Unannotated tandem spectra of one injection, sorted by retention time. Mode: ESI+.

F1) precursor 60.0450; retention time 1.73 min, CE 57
"60.0450","1000"
"60.0814","311"

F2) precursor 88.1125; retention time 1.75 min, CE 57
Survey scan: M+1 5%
"57.0452","24"
"60.0815","37"
"63.9449","18"
"70.0656","35"
"88.1125","1000"

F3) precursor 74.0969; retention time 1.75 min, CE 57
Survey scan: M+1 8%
"56.0501","13"
"57.0341","7"
"57.0705","53"
"74.0969","1000"

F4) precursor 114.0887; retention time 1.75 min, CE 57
"72.0449","162"
"86.0718","1000"
"104.0821","158"
"114.0901","54"

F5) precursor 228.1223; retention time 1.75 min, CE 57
"86.0719","22"
"114.0665","1000"
"115.0704","752"

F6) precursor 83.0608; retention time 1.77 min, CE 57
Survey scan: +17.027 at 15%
"55.0549","18"
"56.0501","73"
"83.0609","1000"

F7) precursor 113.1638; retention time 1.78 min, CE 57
"62.0731","337"
"69.0452","714"
"70.0294","300"
"86.0716","1000"
"96.0805","374"

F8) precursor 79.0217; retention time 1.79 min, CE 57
"61.0112","246"
"62.0190","68"
"62.9904","38"
"63.9983","1000"
"79.0217","957"

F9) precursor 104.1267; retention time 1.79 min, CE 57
"58.0657","226"
"59.0736","48"
"60.0813","1000"

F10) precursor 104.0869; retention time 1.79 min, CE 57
"58.0657","205"
"59.0734","42"
"60.0813","1000"

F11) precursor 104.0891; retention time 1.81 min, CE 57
"58.0657","207"
"59.0735","45"
"60.0813","1000"

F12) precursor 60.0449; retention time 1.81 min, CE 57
"60.0450","1000"
"60.0643","133"
"60.0813","254"

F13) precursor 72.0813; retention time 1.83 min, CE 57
"53.0392","7"
"55.0548","138"
"56.0501","9"
"57.0579","53"
"72.0813","1000"

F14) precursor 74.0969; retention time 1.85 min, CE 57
"56.0501","17"
"57.0341","9"
"57.0705","15"
"67.9553","5"
"67.9595","5"
"74.0970","1000"

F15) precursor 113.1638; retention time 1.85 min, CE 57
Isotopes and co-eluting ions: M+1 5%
"55.0707","390"
"70.0657","1000"
"84.0076","419"
"106.9435","399"

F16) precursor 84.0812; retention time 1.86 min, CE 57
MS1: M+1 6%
"55.0548","26"
"56.0501","268"
"67.0547","35"
"69.0580","12"
"84.0813","1000"

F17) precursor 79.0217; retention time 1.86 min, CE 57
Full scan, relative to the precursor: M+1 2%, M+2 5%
"61.0113","227"
"62.0191","72"
"62.9905","41"
"63.9983","1000"
"79.0217","963"

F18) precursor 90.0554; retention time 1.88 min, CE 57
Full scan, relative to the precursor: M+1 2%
"72.0812","958"
"90.0554","1000"

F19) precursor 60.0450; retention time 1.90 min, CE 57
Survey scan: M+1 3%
"60.0450","1000"
"60.0582","179"
"60.0643","571"

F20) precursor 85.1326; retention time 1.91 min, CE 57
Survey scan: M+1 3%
"66.1159","999"
"68.1300","1000"
"85.1327","448"

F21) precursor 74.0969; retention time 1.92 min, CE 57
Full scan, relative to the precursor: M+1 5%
"56.0501","27"
"57.0341","9"
"57.0705","16"
"74.0969","1000"

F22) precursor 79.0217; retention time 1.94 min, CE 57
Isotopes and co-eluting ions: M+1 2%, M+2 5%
"61.0112","245"
"62.0190","72"
"62.9905","41"
"63.9983","1000"
"79.0217","968"

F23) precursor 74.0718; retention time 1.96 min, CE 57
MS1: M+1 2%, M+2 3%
"57.0453","1000"
"74.0718","343"

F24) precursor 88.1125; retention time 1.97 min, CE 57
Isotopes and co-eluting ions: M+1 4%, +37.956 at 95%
"70.0658","312"
"74.0122","36"
"88.1125","1000"

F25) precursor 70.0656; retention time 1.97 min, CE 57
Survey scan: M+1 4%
"68.0500","24"
"70.0657","1000"

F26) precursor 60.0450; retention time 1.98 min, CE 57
"60.0450","1000"
"60.0582","278"
"60.0643","922"

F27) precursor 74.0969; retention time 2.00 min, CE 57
"57.0453","1000"
"74.0970","217"

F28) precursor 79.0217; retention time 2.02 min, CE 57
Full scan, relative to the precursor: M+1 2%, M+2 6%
"61.0112","235"
"62.0191","71"
"62.9905","38"
"63.9983","1000"
"79.0217","940"

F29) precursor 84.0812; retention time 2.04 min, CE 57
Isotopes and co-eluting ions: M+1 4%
"55.0548","39"
"56.0501","195"
"67.0546","20"
"84.0813","1000"

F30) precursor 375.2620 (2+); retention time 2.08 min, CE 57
"55.0548","97"
"58.0657","28"
"59.0497","23"
"72.0813","218"
"81.0703","28"
"83.0496","1000"
"84.0812","22"
"87.0444","24"
"88.0762","32"
"98.0969","99"
"115.0756","60"
"116.0709","75"
"116.1073","108"
"127.0757","34"
"158.1176","96"
"375.2614","75"
"591.4217","369"
"592.4233","61"

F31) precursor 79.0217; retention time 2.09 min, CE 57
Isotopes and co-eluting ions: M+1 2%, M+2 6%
"61.0112","220"
"62.0190","74"
"62.9905","41"
"63.9983","1000"
"79.0217","938"

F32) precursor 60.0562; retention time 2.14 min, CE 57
"60.0451","127"
"60.0562","1000"
"60.0641","147"

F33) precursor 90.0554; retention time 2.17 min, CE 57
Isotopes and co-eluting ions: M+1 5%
"72.0813","1000"
"84.0039","328"
"90.0552","885"

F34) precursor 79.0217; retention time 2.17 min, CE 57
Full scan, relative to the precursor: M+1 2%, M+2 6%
"61.0112","232"
"62.0191","66"
"62.9905","39"
"63.9983","1000"
"79.0217","980"

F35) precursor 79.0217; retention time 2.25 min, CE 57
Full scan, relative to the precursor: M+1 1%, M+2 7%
"61.0113","236"
"62.0191","67"
"62.9905","36"
"63.9983","1000"
"79.0218","932"

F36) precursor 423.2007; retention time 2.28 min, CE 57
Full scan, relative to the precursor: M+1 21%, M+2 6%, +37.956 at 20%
"324.1320","19"
"423.2006","1000"

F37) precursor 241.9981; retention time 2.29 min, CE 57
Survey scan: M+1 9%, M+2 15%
"60.0195","6"
"73.8995","6"
"99.0556","16"
"112.0758","7"
"123.0219","6"
"149.0303","6"
"155.0813","16"
"183.1133","15"
"241.9980","1000"

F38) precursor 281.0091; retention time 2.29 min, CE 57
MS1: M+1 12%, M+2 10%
"70.2499","15"
"70.2537","12"
"206.7249","11"
"270.7506","8"
"281.0090","1000"

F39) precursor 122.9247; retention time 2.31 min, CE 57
"51.9120","560"
"65.6108","591"
"80.0500","1000"

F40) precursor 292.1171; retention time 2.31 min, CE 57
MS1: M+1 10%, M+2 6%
"104.9321","30"
"119.0228","28"
"122.9247","40"
"208.0139","1000"
"292.1173","743"

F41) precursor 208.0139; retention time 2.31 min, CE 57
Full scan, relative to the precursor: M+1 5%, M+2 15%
"59.0058","43"
"103.3385","37"
"121.0844","38"
"131.7269","35"
"138.5591","37"
"208.0139","1000"

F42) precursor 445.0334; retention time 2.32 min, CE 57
"70.0657","79"
"86.0967","85"
"102.0330","47"
"241.9980","1000"

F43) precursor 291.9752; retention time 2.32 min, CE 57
"122.9248","26"
"208.0138","1000"
"208.0368","30"

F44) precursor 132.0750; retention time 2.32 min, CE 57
"86.0969","1000"

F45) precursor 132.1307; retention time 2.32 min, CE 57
"86.0969","1000"

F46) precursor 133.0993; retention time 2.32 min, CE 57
"86.0969","245"
"87.1001","1000"

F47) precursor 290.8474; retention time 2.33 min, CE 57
"53.1511","20"
"55.6000","24"
"64.3175","22"
"75.6060","21"
"92.7472","23"
"122.9247","1000"
"150.3367","26"
"206.8858","134"
"210.2822","22"
"231.1342","26"

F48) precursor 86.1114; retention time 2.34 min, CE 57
"51.5407","561"
"60.0658","492"
"69.0704","1000"

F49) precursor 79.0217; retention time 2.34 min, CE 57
"61.0113","227"
"62.0190","63"
"62.9905","36"
"63.9983","1000"
"79.0217","960"

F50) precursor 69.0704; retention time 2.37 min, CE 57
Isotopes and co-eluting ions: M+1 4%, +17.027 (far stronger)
"53.0027","619"
"53.0055","227"
"53.0391","350"
"55.8152","193"
"60.5830","174"
"66.1685","198"
"67.0548","200"
"69.0704","1000"

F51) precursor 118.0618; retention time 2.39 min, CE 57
"58.0657","1000"
"59.0736","506"

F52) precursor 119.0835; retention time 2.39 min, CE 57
"58.0657","742"
"59.0691","1000"
"59.0735","331"
"60.0769","578"

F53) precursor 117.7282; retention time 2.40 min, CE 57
"58.0657","1000"
"59.0736","565"

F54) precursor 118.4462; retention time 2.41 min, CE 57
"58.0657","1000"
"59.0736","496"

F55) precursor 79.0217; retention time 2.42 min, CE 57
"61.0113","230"
"62.0191","72"
"62.9905","40"
"63.9983","1000"
"79.0217","943"

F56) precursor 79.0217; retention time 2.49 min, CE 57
"61.0112","238"
"62.0190","68"
"62.9905","35"
"63.9983","1000"
"79.0217","958"

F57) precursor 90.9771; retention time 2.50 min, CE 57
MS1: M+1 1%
"76.7753","967"
"78.5198","1000"

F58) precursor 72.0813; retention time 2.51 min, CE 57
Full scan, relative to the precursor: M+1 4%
"53.0392","49"
"55.0548","1000"
"56.0501","114"
"57.0579","466"
"72.0813","670"

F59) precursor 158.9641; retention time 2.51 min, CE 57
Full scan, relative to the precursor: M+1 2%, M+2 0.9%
"72.0812","36"
"90.9771","1000"

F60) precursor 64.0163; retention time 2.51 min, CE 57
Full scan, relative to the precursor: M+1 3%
"56.0737","1000"
"62.0622","850"

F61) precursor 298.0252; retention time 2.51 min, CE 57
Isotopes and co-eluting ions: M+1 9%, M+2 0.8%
"162.0503","1000"

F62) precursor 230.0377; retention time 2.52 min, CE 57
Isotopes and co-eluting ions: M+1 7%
"162.0502","1000"

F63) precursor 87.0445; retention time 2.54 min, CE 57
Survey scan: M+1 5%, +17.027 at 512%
"69.0340","17"
"69.0532","6"
"70.0374","115"
"87.0445","1000"

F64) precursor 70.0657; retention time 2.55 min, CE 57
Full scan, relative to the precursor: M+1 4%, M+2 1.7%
"68.0500","22"
"70.0656","1000"

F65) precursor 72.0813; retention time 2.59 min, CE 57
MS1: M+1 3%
"53.0392","51"
"55.0548","1000"
"56.0501","109"
"57.0579","423"
"72.0813","682"

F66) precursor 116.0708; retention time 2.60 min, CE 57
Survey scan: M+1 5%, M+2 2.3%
"70.0657","1000"
"116.0710","126"

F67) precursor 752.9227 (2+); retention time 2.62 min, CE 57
"115.0869","128"
"173.1287","50"
"183.1492","85"
"211.1443","59"
"215.1391","492"
"226.1187","217"
"316.1867","60"
"340.1616","117"
"453.2455","152"
"522.2659","59"
"635.3514","187"
"636.3384","125"
"638.3500","104"
"653.3616","353"
"834.4763","50"
"852.4827","1000"
"853.4855","170"
"1290.7040","104"

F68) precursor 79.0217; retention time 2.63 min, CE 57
"61.0113","241"
"62.0191","66"
"62.9905","41"
"63.9983","1000"
"79.0217","959"

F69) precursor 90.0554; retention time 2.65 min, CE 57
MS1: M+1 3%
"64.0316","80"
"90.0554","1000"

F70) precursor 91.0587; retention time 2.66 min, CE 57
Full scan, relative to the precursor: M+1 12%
"65.0393","126"
"84.0043","125"
"91.0594","1000"

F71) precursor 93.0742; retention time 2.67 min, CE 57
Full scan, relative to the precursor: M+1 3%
"51.4809","281"
"69.5285","262"
"86.4495","265"
"93.0743","1000"

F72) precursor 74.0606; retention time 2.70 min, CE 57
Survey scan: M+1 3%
"56.0501","1000"
"57.0341","411"
"74.0606","780"

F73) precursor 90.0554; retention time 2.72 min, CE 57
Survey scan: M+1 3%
"56.9840","198"
"64.2440","199"
"90.0555","1000"

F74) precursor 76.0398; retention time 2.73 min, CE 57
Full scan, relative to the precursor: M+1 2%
"76.0399","1000"

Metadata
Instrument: Thermo Q Exactive HF hybrid Orbitrap
Run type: pooled QC
Sample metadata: factor: Pool; chromatography: HILIC; ACQUITY UPLC BEH Amide (150 x 2.1mm,1.7um); material: Media
Data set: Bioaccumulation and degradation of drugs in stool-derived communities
